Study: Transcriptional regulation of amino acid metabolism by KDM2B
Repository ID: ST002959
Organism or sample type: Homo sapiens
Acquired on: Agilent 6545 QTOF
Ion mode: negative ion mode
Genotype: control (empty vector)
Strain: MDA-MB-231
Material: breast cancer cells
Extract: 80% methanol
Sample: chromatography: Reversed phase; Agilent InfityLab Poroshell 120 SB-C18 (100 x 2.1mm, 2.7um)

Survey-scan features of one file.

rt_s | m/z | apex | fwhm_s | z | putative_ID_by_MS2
158 | 161.0446 | 6.9e5 | 5 | 1 |
161 | 197.8071 | 2.0e6 | 72 | 1 |
161 | 195.8101 | 1.7e6 | 72 | 1 |
166 | 378.0982 | 4.9e6 | 5 | 1 |
170 | 103.0386 | 4.6e5 | 6 | - |
173 | 292.1404 | 8.1e5 | 17 | 1 |
174 | 320.0920 | 5.1e5 | 5 | 1 |
178 | 303.0503 | 1.6e6 | 5 | 1 |
179 | 267.0740 | 1.3e7 | 5 | 1 |
179 | 312.0948 | 4.2e5 | 4 | - |
180 | 282.0841 | 1.5e6 | 4 | 1 |
180 | 259.1301 | 4.5e5 | 5 | 1 |
182 | 664.1193 | 2.5e6 | 6 | 1 |
182 | 249.0549 | 1.2e7 | 4 | 1 | C8H13N2O5S-
182 | 285.0317 | 1.5e6 | 5 | 1 | C8H14ClN2O5S-
182 | 215.0669 | 5.9e5 | 4 | 1 |
184 | 442.0954 | 9.9e5 | 3 | 1 |
184 | 354.8716 | 5.6e5 | 7 | - |
184 | 192.0329 | 2.2e7 | 6 | 1 | C6H10NO4S-
184 | 114.0546 | 1.5e6 | 5 | - |
184 | 385.0743 | 1.2e6 | 4 | 1 | C12H21N2O8S2-
184 | 224.0229 | 4.4e5 | 5 | - |
184 | 260.0208 | 4.1e5 | 5 | 1 | C7H11NNaO6S-
186 | 352.8748 | 6.0e5 | 7 | 1 |
186 | 316.8981 | 5.4e5 | 7 | 1 |
188 | 201.1234 | 4.1e5 | 4 | 1 |
192 | 378.0980 | 4.2e5 | 4 | 1 |
195 | 177.0201 | 8.2e5 | 182 | - |
195 | 202.0715 | 5.3e5 | 4 | 1 | C8H12NO5-
197 | 497.1032 | 2.3e6 | 5 | 1 |
198 | 664.1190 | 6.5e5 | 5 | 1 |
199 | 308.0450 | 4.8e5 | 5 | 1 |
202 | 131.0336 | 1.2e6 | 4 | 1 |
204 | 554.1241 | 1.1e6 | 4 | 1 |
208 | 348.0874 | 3.9e5 | 4 | 1 |
209 | 115.0385 | 2.5e6 | 7 | 1 |
209 | 325.1078 | 4.5e5 | 5 | 1 |
212 | 249.0548 | 1.1e6 | 4 | 1 | C8H13N2O5S-
216 | 147.9673 | 7.4e5 | 6 | - |
217 | 462.0671 | 5.8e5 | 4 | 1 | C14H18N5O11P [M-H]-
218 | 378.0981 | 1.7e6 | 4 | 1 |
220 | 190.9277 | 8.6e5 | 18 | 1 |
220 | 231.0442 | 4.0e5 | 4 | 1 |
221 | 287.0340 | 4.2e5 | 5 | 1 |
221 | 146.9374 | 3.9e5 | 18 | - |
222 | 192.0329 | 2.0e6 | 5 | 1 |
225 | 174.9551 | 4.2e5 | 40 | - |
228 | 245.1141 | 8.7e5 | 4 | 1 | C10H17N2O5-
229 | 378.0980 | 5.8e5 | 4 | 1 |
229 | 101.0037 | 5.2e5 | 188 | - |
229 | 145.0301 | 5.0e5 | 170 | - |
229 | 310.0018 | 4.2e5 | 6 | 1 |
230 | 164.0708 | 1.0e7 | 5 | 1 |
230 | 232.0585 | 5.3e5 | 5 | 1 |
230 | 218.0303 | 4.2e5 | 4 | - |
243 | 131.0336 | 5.3e5 | 5 | - |
244 | 217.1186 | 7.3e5 | 4 | - |
246 | 244.1298 | 6.7e5 | 4 | 1 | C10H18N3O4-
247 | 432.1082 | 1.2e6 | 4 | 1 |
248 | 326.1251 | 6.5e5 | 8 | 1 |
250 | 206.0487 | 9.3e5 | 4 | 1 |
256 | 131.0336 | 4.2e5 | 6 | - |
257 | 413.1140 | 4.9e5 | 4 | 1 |
259 | 201.1235 | 1.8e6 | 4 | 1 |
260 | 235.1084 | 4.2e5 | 4 | - |
263 | 187.1080 | 4.5e5 | 4 | - |
265 | 231.1349 | 8.6e5 | 4 | 1 |
266 | 195.0308 | 8.6e5 | 224 | - |
271 | 259.1300 | 1.7e6 | 4 | 1 | C11H19N2O5-
271 | 91.0022 | 4.3e6 | 736 | - |
271 | 378.9451 | 7.1e5 | 5 | 1 |
272 | 218.1029 | 7.3e7 | 5 | 1 | C9H17NO5 [M-H]-
272 | 437.2140 | 9.1e6 | 3 | 1 | C18H33N2O10-
272 | 254.0797 | 4.1e6 | 5 | 1 |
272 | 197.8073 | 1.5e6 | 67 | - |
272 | 195.8100 | 1.2e6 | 67 | - |
272 | 199.8043 | 6.8e5 | 67 | 1 |
272 | 286.0908 | 6.7e5 | 5 | 1 |
272 | 146.0811 | 5.8e5 | 5 | - |
272 | 332.0968 | 5.7e5 | 4 | 1 | C11H17F3NO7-
272 | 244.0991 | 5.2e5 | 5 | - |
272 | 281.0991 | 5.1e5 | 5 | 1 |
272 | 316.0803 | 4.3e5 | 5 | - |
275 | 245.1142 | 9.3e5 | 4 | 1 |
281 | 231.0441 | 5.5e5 | 5 | 1 |
290 | 149.0267 | 6.0e5 | 4 | - |
291 | 146.9376 | 5.5e5 | 51 | - |
292 | 251.1038 | 7.2e5 | 4 | 1 |
294 | 278.1146 | 4.3e5 | 4 | 1 |
300 | 117.0544 | 5.0e6 | 5 | 1 |
302 | 203.0821 | 1.2e7 | 4 | 1 |
302 | 407.1720 | 2.1e6 | 3 | 1 | C22H23N4O4-
302 | 243.0444 | 1.4e6 | 4 | 1 |
302 | 249.0877 | 5.5e5 | 4 | 1 |
302 | 271.0698 | 5.1e5 | 5 | 1 |
302 | 239.0590 | 4.5e5 | 4 | 1 |
302 | 349.0133 | 4.2e5 | 5 | 1 |
302 | 145.0495 | 1.1e6 | 4 | 1 |
306 | 197.8074 | 9.3e5 | 32 | - |
306 | 195.8100 | 7.8e5 | 30 | - |
306 | 199.8042 | 4.6e5 | 32 | - |
310 | 235.1084 | 5.6e5 | 4 | 1 | C12H15N2O3-
313 | 181.0500 | 5.4e6 | 4 | 1 |
315 | 265.1194 | 6.4e5 | 4 | 1 | C13H18N2O4 [M-H]-
322 | 293.1148 | 1.2e6 | 4 | 1 |
322 | 279.0985 | 4.4e5 | 4 | 1 | Asp-Phe, C13H16N2O5 [M-H]-
323 | 190.0536 | 4.0e6 | 4 | 1 |
336 | 229.1554 | 1.7e6 | 4 | 1 |
336 | 176.0378 | 1.3e6 | 4 | - |
338 | 342.0879 | 2.6e6 | 5 | 1 | C12H16N5O5S-
338 | 332.0594 | 5.0e5 | 5 | 1 |
339 | 259.1302 | 1.6e6 | 4 | 1 |
349 | 129.0545 | 2.0e7 | 6 | 1 |
356 | 259.1302 | 2.1e6 | 4 | 1 |
362 | 178.0498 | 1.2e6 | 4 | 1 |
367 | 96.9587 | 5.5e5 | 10 | - |
372 | 252.0880 | 4.2e5 | 4 | 1 | N-Lactoyl-tyrosine (N-Lac-Tyr), C12H15NO5 [M-H]-
372 | 165.0181 | 6.6e5 | 4 | 1 |
374 | 129.0545 | 2.0e7 | 6 | 1 |
376 | 293.1149 | 6.1e5 | 4 | 1 |
379 | 440.1331 | 1.5e6 | 4 | 1 |
384 | 263.1406 | 1.0e6 | 4 | 1 |
385 | 232.1188 | 4.9e6 | 5 | 1 |
385 | 278.1245 | 2.5e6 | 4 | 1 | C11H20NO7-
385 | 268.0962 | 1.2e6 | 5 | 1 |
385 | 146.0811 | 8.5e5 | 4 | - |
389 | 121.0283 | 6.3e5 | 6 | 1 |
401 | 192.0658 | 2.2e6 | 4 | 1 |
403 | 188.0920 | 7.1e5 | 4 | - |
405 | 243.1711 | 5.7e5 | 4 | 1 |
406 | 96.9587 | 5.6e5 | 261 | - |
407 | 159.0654 | 4.9e5 | 5 | 1 |
409 | 327.1355 | 7.3e5 | 4 | 1 |
417 | 455.0977 | 5.8e5 | 5 | 1 | flavin mononucleotide, C17H21N4O9P [M-H]-
429 | 243.1711 | 2.1e6 | 4 | 1 |
429 | 165.0181 | 6.9e5 | 4 | 1 |
437 | 168.9882 | 1.7e6 | 8 | 1 |
437 | 212.9787 | 1.2e6 | 8 | 1 | C4HF7O2 [M-H]-
438 | 131.0702 | 2.1e6 | 5 | 1 |
438 | 241.1189 | 4.2e5 | 4 | 1 |
449 | 131.0702 | 1.5e6 | 5 | 1 |
462 | 392.1826 | 5.1e5 | 4 | 1 |
467 | 333.0920 | 3.2e6 | 4 | 1 |
467 | 289.1023 | 2.7e6 | 4 | 1 |
467 | 202.1077 | 5.0e5 | 5 | - |
470 | 405.2516 | 2.9e6 | 5 | 1 |
472 | 165.0545 | 6.3e6 | 5 | 1 |
472 | 279.0661 | 4.3e5 | 4 | - |
475 | 277.1558 | 2.3e6 | 4 | 1 |
476 | 204.0659 | 8.6e5 | 3 | - |
483 | 277.1558 | 6.5e5 | 5 | 1 | C15H21N2O3-
484 | 209.0449 | 1.7e6 | 4 | 1 |
488 | 146.9376 | 8.2e5 | 75 | - |
489 | 160.8411 | 6.0e5 | 84 | - |
491 | 162.8379 | 6.0e5 | 84 | - |
492 | 138.0186 | 4.0e5 | 6 | 1 |
499 | 190.9277 | 1.8e6 | 73 | - |
508 | 202.1077 | 1.5e6 | 5 | 1 |
508 | 173.0809 | 1.6e6 | 5 | 1 |
513 | 357.2149 | 4.4e5 | 4 | 1 | C16H29N4O5-
521 | 171.0652 | 1.8e6 | 5 | 1 |
524 | 371.2301 | 7.7e5 | 4 | 1 |
524 | 236.0928 | 8.2e5 | 5 | 1 |
536 | 121.0281 | 4.5e5 | 7 | 1 |
551 | 442.2670 | 9.8e5 | 5 | 1 |
554 | 144.0654 | 7.6e5 | 6 | - |
555 | 379.0972 | 4.0e5 | 4 | 1 | C17H19N2O6S-
557 | 759.1817 | 1.1e6 | 4 | 1 |
560 | 640.1766 | 4.4e5 | 12 | 1 |
565 | 343.1405 | 4.7e5 | 5 | 1 |
566 | 364.1883 | 4.3e5 | 4 | 1 |
573 | 307.1126 | 8.2e6 | 6 | 1 |
574 | 351.1022 | 1.7e6 | 5 | 1 |
594 | 553.2736 | 4.4e5 | 5 | 1 |
597 | 187.0968 | 5.4e6 | 5 | 1 |
602 | 353.0493 | 1.4e7 | 5 | 1 |
608 | 171.1019 | 4.4e5 | 7 | 1 |
610 | 454.1117 | 6.0e6 | 4 | 1 |
630 | 298.9430 | 4.0e6 | 5 | 1 |
646 | 96.9587 | 4.5e5 | 7 | - |
646 | 214.1446 | 5.9e5 | 5 | 1 |
647 | 454.1116 | 4.7e5 | 4 | 1 |
648 | 308.9985 | 4.4e5 | 108 | - |
648 | 96.9682 | 4.4e5 | 3 | - |
653 | 264.9915 | 6.5e5 | 34 | 1 |
653 | 96.9587 | 4.3e5 | 6 | - |
656 | 454.1117 | 1.0e7 | 4 | 1 |
656 | 296.9976 | 4.0e5 | 20 | 1 |
661 | 96.9682 | 4.3e5 | 13 | - |
664 | 201.1126 | 6.3e5 | 5 | 1 |
666 | 365.1176 | 1.3e6 | 4 | 1 |
670 | 96.9587 | 4.3e5 | 24 | - |
675 | 201.1126 | 1.8e6 | 5 | 1 |
683 | 723.4289 | 9.0e5 | 4 | 1 |
684 | 373.0106 | 4.6e5 | 135 | 1 |
687 | 341.0042 | 4.7e5 | 88 | 1 |
692 | 96.9682 | 4.4e5 | 12 | - |
703 | 96.9682 | 3.9e5 | 4 | - |
704 | 209.0943 | 1.1e6 | 7 | 1 |
707 | 291.0074 | 4.8e5 | 20 | - |
708 | 96.9587 | 4.1e5 | 5 | - |
714 | 228.1601 | 3.3e6 | 4 | 1 |
715 | 96.9682 | 4.1e5 | 18 | - |
720 | 256.9853 | 5.9e5 | 11 | 1 |
720 | 259.0011 | 3.9e5 | 14 | - |
731 | 173.1176 | 4.9e5 | 5 | - |
741 | 215.1282 | 1.6e6 | 4 | - |
742 | 96.9682 | 4.1e5 | 5 | - |
750 | 514.2850 | 1.1e6 | 5 | 1 |
752 | 357.0614 | 6.0e5 | 5 | 1 |
752 | 314.9884 | 7.4e5 | 8 | 1 |
754 | 251.1287 | 6.3e5 | 3 | 1 | C14H19O4-
755 | 193.0863 | 1.3e6 | 5 | 1 |
760 | 251.0924 | 1.1e6 | 6 | 1 |
760 | 207.1019 | 9.2e5 | 6 | 1 |
761 | 881.5258 | 5.9e5 | 5 | 1 |
766 | 253.1448 | 5.8e5 | 4 | 1 |
773 | 242.1761 | 3.8e7 | 5 | 1 |
773 | 278.1531 | 8.9e5 | 5 | 1 |
773 | 310.1636 | 7.9e5 | 5 | 1 |
777 | 881.5256 | 1.3e6 | 5 | 1 |
791 | 420.2516 | 4.1e7 | 5 | 1 |
791 | 374.2454 | 7.4e6 | 5 | 1 |
791 | 410.2223 | 3.0e6 | 5 | 1 |
791 | 795.5040 | 5.9e5 | 4 | 1 |
791 | 785.4750 | 4.3e5 | 4 | 1 |
799 | 229.1441 | 2.2e6 | 4 | 1 |
820 | 309.1711 | 9.8e5 | 5 | 1 |
821 | 293.1763 | 8.6e5 | 4 | 1 |
825 | 256.1919 | 4.3e5 | 4 | 1 |
830 | 293.1756 | 7.6e5 | 4 | 1 |
830 | 315.1817 | 7.5e5 | 5 | 1 |
831 | 224.0924 | 5.4e5 | 4 | 1 |
838 | 194.0816 | 8.8e5 | 4 | - |
849 | 243.1603 | 2.8e6 | 5 | 1 |
851 | 514.2851 | 8.3e5 | 4 | 1 |
853 | 405.0991 | 8.8e5 | 5 | 1 |
859 | 285.1259 | 6.4e5 | 6 | 1 |
871 | 270.2073 | 7.7e5 | 4 | 1 |
875 | 349.0721 | 1.1e7 | 4 | 1 |
875 | 395.0768 | 1.4e6 | 4 | 1 |
883 | 179.0092 | 4.5e5 | 4 | 1 |
884 | 327.1640 | 4.5e5 | 5 | 1 |
887 | 266.1038 | 4.5e5 | 4 | - |
892 | 257.1759 | 7.3e5 | 4 | 1 |
892 | 481.1306 | 4.4e5 | 4 | 1 |
897 | 347.0932 | 8.1e5 | 4 | 1 |
897 | 365.0665 | 4.5e5 | 4 | 1 |
898 | 387.2876 | 7.3e5 | 4 | 1 |
907 | 277.1810 | 8.3e5 | 4 | 1 |
912 | 425.1042 | 2.0e7 | 4 | 1 |
918 | 277.1920 | 9.6e6 | 4 | 1 |
918 | 323.1983 | 2.2e6 | 4 | 1 |
918 | 234.1862 | 1.1e6 | 4 | 1 |
918 | 313.1696 | 8.9e5 | 4 | 1 |
919 | 275.1655 | 9.9e5 | 4 | 1 |
929 | 221.1545 | 1.5e6 | 4 | 1 |
930 | 271.1916 | 6.6e5 | 4 | 1 |
932 | 423.1243 | 7.9e5 | 5 | 1 |
936 | 469.0940 | 4.1e5 | 6 | 1 |
939 | 363.0882 | 4.8e5 | 4 | 1 |
941 | 305.1869 | 2.0e6 | 4 | 1 |
941 | 501.1354 | 6.9e5 | 6 | 1 |
941 | 351.1927 | 5.4e5 | 4 | 1 |
957 | 250.1450 | 5.0e5 | 4 | - |
960 | 269.2125 | 6.0e5 | 5 | 1 |
963 | 285.2069 | 4.9e5 | 4 | 1 |
966 | 265.1480 | 9.6e6 | 6 | 1 |
969 | 271.2282 | 8.4e5 | 6 | 1 |
973 | 276.1606 | 4.3e5 | 4 | 1 |
984 | 243.1962 | 4.9e5 | 4 | 1 |
984 | 297.1530 | 1.8e6 | 15 | 1 |
990 | 269.2125 | 4.2e5 | 4 | 1 | C16H29O3-
999 | 309.1738 | 9.3e5 | 6 | 1 |
1005 | 269.2125 | 4.6e5 | 4 | 1 |
1005 | 377.2001 | 5.6e5 | 4 | 1 |
1010 | 279.1635 | 5.5e5 | 6 | 1 |
1015 | 257.2121 | 5.9e5 | 4 | 1 |
1017 | 353.2004 | 5.0e5 | 6 | 1 |
1018 | 297.2434 | 4.6e5 | 8 | 1 |
1021 | 269.2126 | 9.1e5 | 4 | 1 |
1021 | 299.2594 | 5.1e5 | 10 | 1 |
1026 | 311.1686 | 3.5e6 | 17 | 1 |
1042 | 271.2276 | 2.5e6 | 4 | 1 | C16H31O3-
1051 | 293.1792 | 2.4e6 | 7 | 1 |
1057 | 473.2825 | 4.2e5 | 14 | - |
1059 | 271.2276 | 1.1e6 | 4 | 1 |
1066 | 325.1847 | 3.0e6 | 21 | 1 |
1068 | 285.2436 | 4.3e5 | 4 | 1 | C17H33O3-
1073 | 581.5277 | 5.3e5 | 25 | - |
1074 | 297.2438 | 6.1e5 | 4 | 1 |
1080 | 536.3896 | 6.2e5 | 64 | 1 |
1086 | 535.3865 | 1.6e6 | 65 | - |
1086 | 457.3716 | 9.8e5 | 45 | 1 |
1086 | 609.5567 | 5.9e5 | 30 | 1 |
1086 | 549.4007 | 5.6e5 | 64 | - |
1094 | 299.2594 | 2.0e6 | 4 | 1 |
1097 | 307.1954 | 4.6e5 | 8 | 1 |
1098 | 283.2639 | 5.2e5 | 8 | 1 |
1109 | 339.2002 | 8.7e5 | 12 | 1 |
1110 | 247.0585 | 4.2e5 | 29 | - |
1113 | 140.9926 | 3.9e5 | 73 | - |
1116 | 321.0569 | 3.9e5 | 41 | - |
1116 | 119.0315 | 5.3e5 | 56 | - |
1118 | 234.0452 | 9.5e5 | 39 | - |
1118 | 246.0623 | 6.1e5 | 38 | - |
1118 | 276.0540 | 1.9e6 | 47 | - |
1119 | 320.0608 | 6.8e5 | 42 | - |
1120 | 219.0275 | 4.8e6 | 45 | - |
1120 | 232.0467 | 2.4e6 | 43 | - |
1120 | 248.0244 | 1.7e6 | 34 | - |
1120 | 277.0497 | 1.3e6 | 42 | - |
1120 | 231.0500 | 1.2e6 | 43 | - |
1120 | 191.0340 | 6.6e5 | 39 | - |
1120 | 190.0375 | 5.1e5 | 41 | - |
1120 | 290.0698 | 4.8e5 | 35 | - |
1120 | 177.0181 | 4.8e5 | 295 | - |
1120 | 204.0169 | 5.6e6 | 39 | - |
1120 | 233.0431 | 1.9e6 | 44 | - |
1120 | 203.0203 | 1.5e6 | 38 | - |
1120 | 275.0575 | 1.2e6 | 42 | - |
1120 | 158.0109 | 9.2e5 | 40 | - |
1120 | 235.0407 | 8.9e5 | 41 | - |
1120 | 189.0351 | 4.1e5 | 37 | - |
1120 | 176.0217 | 4.1e5 | 232 | - |
1121 | 105.0157 | 2.3e6 | 48 | - |
1121 | 159.0074 | 1.3e6 | 39 | - |
1122 | 205.0132 | 7.8e6 | 39 | - |
1122 | 174.9551 | 1.9e6 | 64 | - |
1122 | 104.0194 | 1.1e6 | 48 | - |
1122 | 188.0388 | 4.0e5 | 37 | - |
1123 | 131.0123 | 5.6e5 | 43 | - |
1123 | 150.0251 | 5.1e5 | 46 | - |
1123 | 247.0280 | 5.8e5 | 34 | - |
1124 | 249.0204 | 1.7e6 | 33 | - |
1125 | 263.0343 | 2.9e6 | 49 | - |
1125 | 236.0411 | 4.6e5 | 36 | - |
1125 | 220.0289 | 1.1e6 | 48 | - |
1125 | 151.0214 | 1.0e6 | 48 | - |
1126 | 218.0309 | 5.3e6 | 46 | - |
1126 | 261.0418 | 2.5e6 | 50 | - |
1126 | 221.0253 | 1.2e6 | 45 | - |
1126 | 174.0232 | 6.8e5 | 41 | - |
1126 | 319.0639 | 4.9e5 | 40 | - |
1126 | 130.0159 | 4.4e5 | 42 | - |
1127 | 262.0380 | 4.1e6 | 49 | - |
1127 | 306.0446 | 1.3e6 | 47 | - |
1127 | 304.0525 | 4.0e5 | 46 | - |
1128 | 260.0456 | 8.1e5 | 50 | - |
1128 | 179.0136 | 4.4e5 | 33 | - |
1131 | 217.0343 | 2.3e6 | 48 | - |
1131 | 305.0492 | 9.5e5 | 51 | - |
1131 | 307.0410 | 7.6e5 | 47 | - |
1132 | 216.0379 | 5.7e5 | 44 | - |
1184 | 96.9587 | 2.9e6 | 61 | - |
1197 | 505.9878 | 4.8e5 | 157 | - |
